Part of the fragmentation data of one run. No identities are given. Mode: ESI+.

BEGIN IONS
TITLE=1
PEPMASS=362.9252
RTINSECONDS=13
90.9752 24
98.9183 14
104.9907 26
120.0030 13
125.0187 51
177.0577 18
184.0927 52
191.0385 100
191.0752 21
226.9506 12
END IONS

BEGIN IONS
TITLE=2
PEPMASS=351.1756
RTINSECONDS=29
103.0512 7
120.0796 100
121.0816 10
123.0441 4
123.0782 8
149.0559 4
166.0852 27
167.0868 6
293.1339 7
349.1911 4
END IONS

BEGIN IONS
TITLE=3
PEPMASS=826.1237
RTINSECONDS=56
188.0688 37
189.0723 6
205.0956 8
622.0284 100
623.0292 10
END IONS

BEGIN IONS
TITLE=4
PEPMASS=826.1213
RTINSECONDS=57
188.0694 28
189.0703 6
205.0962 12
209.0779 3
622.0274 100
623.0309 18
END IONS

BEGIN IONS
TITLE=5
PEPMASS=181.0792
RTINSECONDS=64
67.0266 5
79.0549 4
95.0860 6
96.0541 10
105.0696 6
108.0569 6
123.0788 18
124.0494 100
125.0522 9
136.0882 4
END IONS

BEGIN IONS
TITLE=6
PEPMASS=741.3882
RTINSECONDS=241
741.3883 100
END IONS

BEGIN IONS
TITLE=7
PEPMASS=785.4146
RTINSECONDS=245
785.4152 100
END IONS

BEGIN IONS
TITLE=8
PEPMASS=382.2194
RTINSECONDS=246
87.0417 63
89.0595 100
95.0480 48
99.0424 55
111.0419 56
133.0838 75
195.0975 49
233.0668 63
251.0802 45
277.0941 53
END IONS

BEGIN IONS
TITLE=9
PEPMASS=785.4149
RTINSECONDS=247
139.0733 2
197.0770 1
209.0771 1
311.1100 1
403.1870 2
413.1797 1
785.4129 100
END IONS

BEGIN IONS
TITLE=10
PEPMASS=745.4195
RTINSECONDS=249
123.0401 3
137.0572 3
209.0755 4
329.1508 4
351.1542 3
369.1897 4
429.2131 3
443.1667 3
742.3924 5
745.4206 100
END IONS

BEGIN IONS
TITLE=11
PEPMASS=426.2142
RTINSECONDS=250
89.0591 5
99.0427 9
121.0609 4
140.0059 4
209.0772 6
255.1172 4
349.1818 4
391.1973 6
423.7044 9
426.2131 100
END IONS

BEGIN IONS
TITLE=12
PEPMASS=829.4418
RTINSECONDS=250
209.0768 2
237.1104 1
434.9814 1
829.4392 100
END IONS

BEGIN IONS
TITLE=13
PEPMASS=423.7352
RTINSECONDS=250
87.0434 72
139.0044 71
153.0173 48
157.0157 100
169.0846 69
171.0632 62
189.0399 48
209.0752 57
239.0864 75
251.1216 95
END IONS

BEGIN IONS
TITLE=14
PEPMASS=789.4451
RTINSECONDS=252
283.1063 4
307.1242 5
341.1641 4
401.2071 7
413.1699 5
415.1985 5
431.1834 4
473.2363 5
789.4434 100
END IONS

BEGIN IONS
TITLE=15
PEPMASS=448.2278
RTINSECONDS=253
89.0587 4
137.0540 5
189.0409 5
197.0735 4
233.0664 6
393.2063 4
435.2231 5
445.2171 10
445.7168 6
448.2272 100
END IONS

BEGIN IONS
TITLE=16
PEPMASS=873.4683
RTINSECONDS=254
255.1232 3
267.1202 3
409.0460 2
873.4655 100
END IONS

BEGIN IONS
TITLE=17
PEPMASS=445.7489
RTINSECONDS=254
97.0626 45
99.0437 59
123.0410 100
133.0832 61
155.0660 43
197.0778 47
221.1127 41
223.0917 45
237.1100 40
393.2166 48
END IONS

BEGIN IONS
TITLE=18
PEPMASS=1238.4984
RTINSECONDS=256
382.1706 22
497.1975 28
611.2418 37
740.2841 100
741.2857 53
869.3282 33
870.3264 22
926.3497 41
1073.4200 41
1074.4161 31
END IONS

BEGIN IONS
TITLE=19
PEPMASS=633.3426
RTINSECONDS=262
89.0584 4
133.0838 5
177.1101 2
333.0605 3
393.2095 3
437.2352 3
630.3306 18
630.8312 12
631.3316 5
633.3380 100
END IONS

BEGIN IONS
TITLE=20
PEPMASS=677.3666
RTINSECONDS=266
89.0584 4
133.0841 7
177.1113 2
393.2088 2
437.2351 2
481.2596 2
674.3569 16
674.8586 9
675.3577 5
677.3641 100
END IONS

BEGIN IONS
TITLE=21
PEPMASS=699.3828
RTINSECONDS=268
89.0584 4
133.0846 9
177.1106 3
305.1546 2
349.1832 2
696.3686 15
696.8721 9
697.3716 6
697.8759 2
699.3772 100
END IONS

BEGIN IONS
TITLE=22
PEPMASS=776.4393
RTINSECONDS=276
89.0592 61
133.0838 100
177.1104 27
269.1344 19
305.1584 19
393.2082 25
481.2612 39
525.2869 37
569.3162 20
613.3444 20
END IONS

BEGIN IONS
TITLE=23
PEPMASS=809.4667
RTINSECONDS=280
89.0594 66
131.0678 15
133.0833 100
137.0555 19
177.1104 38
221.1359 15
415.1932 15
806.4343 21
806.9376 30
807.4307 16
END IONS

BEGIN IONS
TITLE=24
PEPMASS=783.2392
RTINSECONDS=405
123.0391 3
181.0829 2
184.0720 33
185.0752 2
193.0810 2
197.0771 2
209.0749 2
223.0929 2
309.1317 2
783.2392 100
END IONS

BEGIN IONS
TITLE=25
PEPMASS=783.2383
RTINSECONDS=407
123.0384 5
184.0716 100
185.0760 4
197.0777 6
211.0918 4
237.1080 5
255.1193 4
295.1506 4
520.3443 4
783.2388 73
END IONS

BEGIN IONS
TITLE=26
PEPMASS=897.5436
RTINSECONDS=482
123.0397 14
177.1092 16
181.0833 9
184.0698 9
197.0767 9
237.1077 8
255.1169 8
309.2775 45
310.2820 9
897.5413 100
END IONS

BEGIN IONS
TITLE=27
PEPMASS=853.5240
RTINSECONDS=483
89.0585 10
123.0389 13
123.0794 11
133.0851 14
177.1099 12
181.0831 9
184.0718 13
309.2771 63
310.2798 18
853.5123 100
END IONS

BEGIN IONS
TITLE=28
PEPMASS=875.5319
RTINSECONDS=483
123.0398 8
184.0709 16
195.0967 8
197.0780 10
209.0775 12
267.1197 8
309.2774 54
310.2840 14
872.5192 11
875.5271 100
END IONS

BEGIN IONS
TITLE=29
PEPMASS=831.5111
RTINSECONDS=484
123.0410 16
133.0835 14
137.0575 12
181.0812 10
184.0729 96
197.0782 13
237.1082 10
309.2779 72
310.2814 16
831.5002 100
END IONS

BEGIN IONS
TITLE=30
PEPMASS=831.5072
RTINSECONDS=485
123.0401 8
133.0850 17
137.0555 9
184.0719 76
195.0984 9
209.0778 7
309.2777 69
310.2833 14
425.2134 7
831.5016 100
END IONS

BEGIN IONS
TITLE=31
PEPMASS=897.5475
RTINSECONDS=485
123.0404 10
133.0851 12
137.0564 12
181.0827 11
195.0976 10
209.0749 13
223.0916 10
309.2760 61
895.0386 9
897.5411 100
END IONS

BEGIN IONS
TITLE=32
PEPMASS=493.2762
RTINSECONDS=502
109.0993 18
123.0790 22
123.1134 19
137.0942 15
181.0828 16
183.0610 20
249.1106 16
491.3342 21
491.3665 17
493.2746 100
END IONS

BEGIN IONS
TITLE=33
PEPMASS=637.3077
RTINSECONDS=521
123.0392 14
209.0796 14
255.1181 10
329.1551 15
337.0242 32
393.0869 25
525.1781 40
581.2414 100
582.2443 35
637.3048 32
END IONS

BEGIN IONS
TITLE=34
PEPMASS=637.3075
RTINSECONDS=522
123.0408 30
295.1502 26
323.1446 35
329.1548 37
337.0204 33
393.0852 46
525.1798 62
581.2429 100
582.2425 31
637.3077 52
END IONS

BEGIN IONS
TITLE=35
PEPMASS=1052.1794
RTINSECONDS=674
113.0577 2
133.0863 4
177.1113 2
265.2511 2
309.2775 40
310.2796 15
622.0260 6
1049.2067 2
1049.7189 2
1052.1777 100
END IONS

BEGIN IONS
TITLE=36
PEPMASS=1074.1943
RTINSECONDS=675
133.0840 3
177.1107 2
309.2778 48
310.2802 10
393.1978 2
525.2865 3
569.3106 2
622.0305 6
1071.7141 3
1074.1912 100
END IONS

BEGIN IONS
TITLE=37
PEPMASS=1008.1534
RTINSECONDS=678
89.0566 2
123.0799 2
133.0851 3
177.1100 2
195.0995 1
309.2777 41
310.2806 8
569.3192 2
622.0255 5
1008.1535 100
END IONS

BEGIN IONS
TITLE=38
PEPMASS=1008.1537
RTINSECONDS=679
89.0586 3
133.0845 4
177.1113 3
209.0764 2
255.1193 2
309.2785 37
310.2815 8
311.2878 3
622.0314 5
1008.1537 100
END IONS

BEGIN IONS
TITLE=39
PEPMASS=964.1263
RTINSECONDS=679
123.0408 3
137.0554 3
181.0797 2
211.0931 2
265.2485 2
309.2788 41
310.2797 11
622.0229 8
623.0377 2
964.1268 100
END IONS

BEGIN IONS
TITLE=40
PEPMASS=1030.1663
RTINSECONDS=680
123.0415 2
133.0848 5
177.1112 2
309.2762 37
310.2791 9
525.3789 2
613.3428 4
622.0296 3
1027.6914 2
1030.1648 100
END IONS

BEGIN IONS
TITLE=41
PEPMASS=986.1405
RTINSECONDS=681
113.0587 2
123.0801 3
169.0846 2
309.2785 31
310.2820 5
393.2197 2
525.2880 2
613.4308 2
622.0267 3
986.1384 100
END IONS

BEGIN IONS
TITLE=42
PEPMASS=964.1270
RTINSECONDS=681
133.0845 3
181.0826 3
195.0959 3
237.1109 3
309.2778 29
310.2845 8
425.2106 2
525.2908 2
622.0280 9
964.1262 100
END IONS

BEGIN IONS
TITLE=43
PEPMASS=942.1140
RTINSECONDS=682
97.0636 3
123.0403 3
123.0784 4
124.0846 3
137.0560 3
197.0761 4
309.2786 29
310.2823 7
622.0281 5
942.1119 100
END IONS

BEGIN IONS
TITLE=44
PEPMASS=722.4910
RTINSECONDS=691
439.2029 16
495.2642 95
496.2682 28
551.3284 100
552.3323 35
607.3895 92
608.3923 40
663.4524 64
664.4561 26
685.4365 32
END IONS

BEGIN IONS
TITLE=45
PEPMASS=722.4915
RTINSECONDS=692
439.2014 14
495.2661 85
496.2695 25
551.3282 100
552.3318 36
607.3907 78
608.3940 33
663.4532 50
664.4573 23
685.4374 26
END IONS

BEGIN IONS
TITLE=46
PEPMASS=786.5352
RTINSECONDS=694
124.0855 55
184.0718 100
185.0746 7
495.2650 19
551.3295 22
552.3309 9
607.3898 24
608.3961 10
663.4532 19
664.4581 10
END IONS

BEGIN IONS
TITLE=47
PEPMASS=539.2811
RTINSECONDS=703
123.0391 9
123.0790 12
124.0846 15
181.0832 8
193.0837 8
237.1069 8
281.2945 23
282.2778 100
283.2808 24
299.3051 23
END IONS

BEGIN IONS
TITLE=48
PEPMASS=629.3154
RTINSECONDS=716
123.0393 45
123.0787 28
137.0574 31
181.0833 26
195.0980 30
197.0770 40
255.1198 51
311.1444 25
329.1559 100
341.1567 23
END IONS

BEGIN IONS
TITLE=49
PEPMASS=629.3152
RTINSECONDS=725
123.0404 42
137.0562 26
181.0817 40
209.0757 27
237.1073 23
255.1178 28
311.1468 25
313.1595 31
329.1570 100
341.1579 27
END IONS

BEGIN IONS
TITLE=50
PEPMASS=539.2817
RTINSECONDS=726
123.0404 28
124.0866 21
181.0812 33
235.1278 16
237.1075 25
281.2931 25
282.2786 100
283.2811 21
295.1487 24
299.3031 19
END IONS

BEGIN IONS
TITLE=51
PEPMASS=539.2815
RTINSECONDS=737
123.0403 100
137.0555 36
181.0818 53
209.0771 43
235.1284 49
237.1090 61
251.1235 47
277.1400 34
282.2783 65
539.2814 32
END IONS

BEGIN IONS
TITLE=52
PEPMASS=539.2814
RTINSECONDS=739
123.0407 100
181.0815 52
193.0810 36
197.0784 39
209.0769 44
235.1271 38
237.1067 43
251.1260 39
282.2798 46
539.2847 34
END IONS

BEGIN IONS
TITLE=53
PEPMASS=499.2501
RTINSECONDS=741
123.0397 100
179.1025 32
181.0831 78
195.0972 36
197.0776 59
209.0768 43
223.0922 41
237.1093 71
255.1202 62
295.1498 33
END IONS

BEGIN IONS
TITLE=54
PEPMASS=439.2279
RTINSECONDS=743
123.0395 100
193.0803 35
195.0962 29
197.0775 30
209.0767 73
223.0914 32
237.1080 50
251.1246 52
437.2043 32
439.2268 36
END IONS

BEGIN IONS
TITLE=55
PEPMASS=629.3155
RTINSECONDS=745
123.0407 59
137.0559 34
181.0829 49
195.0983 31
197.0781 33
209.0778 34
255.1192 39
313.1609 40
329.1557 100
341.1566 32
END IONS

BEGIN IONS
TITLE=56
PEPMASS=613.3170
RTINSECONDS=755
123.0405 91
137.0551 62
181.0822 61
197.0762 67
209.0776 58
237.1076 64
295.1515 56
313.1611 61
329.1554 100
341.1568 57
END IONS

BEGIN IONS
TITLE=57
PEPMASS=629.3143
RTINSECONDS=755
123.0411 55
137.0558 39
181.0816 36
209.0768 50
255.1185 47
295.1494 31
313.1619 30
325.1619 30
329.1564 100
341.1545 36
END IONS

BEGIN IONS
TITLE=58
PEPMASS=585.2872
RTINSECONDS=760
123.0398 90
137.0560 72
181.0824 72
195.0980 64
197.0778 55
209.0790 65
237.1091 61
255.1188 62
295.1498 53
329.1554 100
END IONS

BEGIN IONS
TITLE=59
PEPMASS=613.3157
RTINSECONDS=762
123.0406 100
137.0564 50
181.0826 90
195.0971 47
197.0775 63
209.0759 53
237.1088 54
255.1205 55
313.1629 59
329.1572 94
END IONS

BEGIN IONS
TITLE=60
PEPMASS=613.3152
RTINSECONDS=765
123.0401 87
137.0563 52
181.0817 88
197.0785 75
209.0766 55
237.1086 66
255.1205 69
295.1502 54
313.1590 56
329.1560 100
END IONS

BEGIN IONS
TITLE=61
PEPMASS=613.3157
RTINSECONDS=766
123.0400 69
137.0562 54
181.0820 46
193.0819 46
195.0981 40
255.1193 48
295.1496 38
311.1469 47
329.1556 100
341.1566 41
END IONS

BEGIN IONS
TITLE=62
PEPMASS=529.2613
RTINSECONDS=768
123.0401 100
137.0557 44
181.0806 87
195.0979 42
197.0777 53
209.0774 68
211.0922 37
255.1196 35
267.1193 53
529.2596 35
END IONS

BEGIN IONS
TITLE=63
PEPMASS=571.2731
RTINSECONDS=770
123.0398 100
137.0561 43
181.0815 46
195.0976 37
197.0769 47
209.0763 32
237.1089 54
255.1197 43
313.1621 39
329.1570 68
END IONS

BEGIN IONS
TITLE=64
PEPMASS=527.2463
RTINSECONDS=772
123.0399 81
181.0818 65
195.0971 50
197.0753 41
209.0767 100
223.0932 42
237.1086 32
267.1203 38
283.1155 32
525.2967 32
END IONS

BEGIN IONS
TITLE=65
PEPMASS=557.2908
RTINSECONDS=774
123.0402 100
137.0553 46
181.0812 68
193.0819 34
197.0777 45
209.0766 34
237.1079 57
255.1176 50
295.1464 34
311.1439 41
END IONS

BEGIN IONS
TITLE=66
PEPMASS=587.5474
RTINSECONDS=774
123.0398 19
137.0554 9
181.0825 13
195.0978 7
197.0773 11
209.0764 7
255.1181 11
267.1186 7
329.1545 18
587.5485 100
END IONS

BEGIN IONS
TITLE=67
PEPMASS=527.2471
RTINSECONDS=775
123.0401 100
137.0553 41
181.0824 54
209.0769 69
223.0937 42
235.1296 42
237.1078 39
255.1185 44
267.1201 41
295.1502 41
END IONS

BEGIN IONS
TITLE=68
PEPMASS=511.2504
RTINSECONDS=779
123.0402 100
179.0647 36
181.0826 46
193.0818 38
197.0771 42
209.0781 75
249.1077 36
256.2615 38
267.1199 55
509.2603 46
END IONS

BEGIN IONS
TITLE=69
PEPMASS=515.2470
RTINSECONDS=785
123.0402 100
137.0556 38
181.0817 66
195.0991 57
197.0768 55
209.0764 60
223.0933 40
255.1197 53
267.1207 43
513.2635 39
END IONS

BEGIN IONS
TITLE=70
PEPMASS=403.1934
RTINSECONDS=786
123.0404 63
123.0780 31
137.0558 43
181.0842 39
183.0619 45
197.0764 67
211.0930 25
255.1198 100
329.1544 28
403.1992 26
END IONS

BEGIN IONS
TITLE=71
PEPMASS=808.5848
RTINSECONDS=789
146.9798 61
184.0718 100
623.5015 18
625.5170 30
626.5190 12
747.4943 14
749.5114 29
750.5120 13
806.5662 20
808.5839 45
END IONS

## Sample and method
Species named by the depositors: Homo sapiens
MS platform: maXis
Sample: extract: ethanol; method: C18 RP-UHPLC, positive polarity, Bruker maXis Impact
Data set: CIAO C18-LC-MS/MS Positive Polarity
Tags: fecal, plasma, food
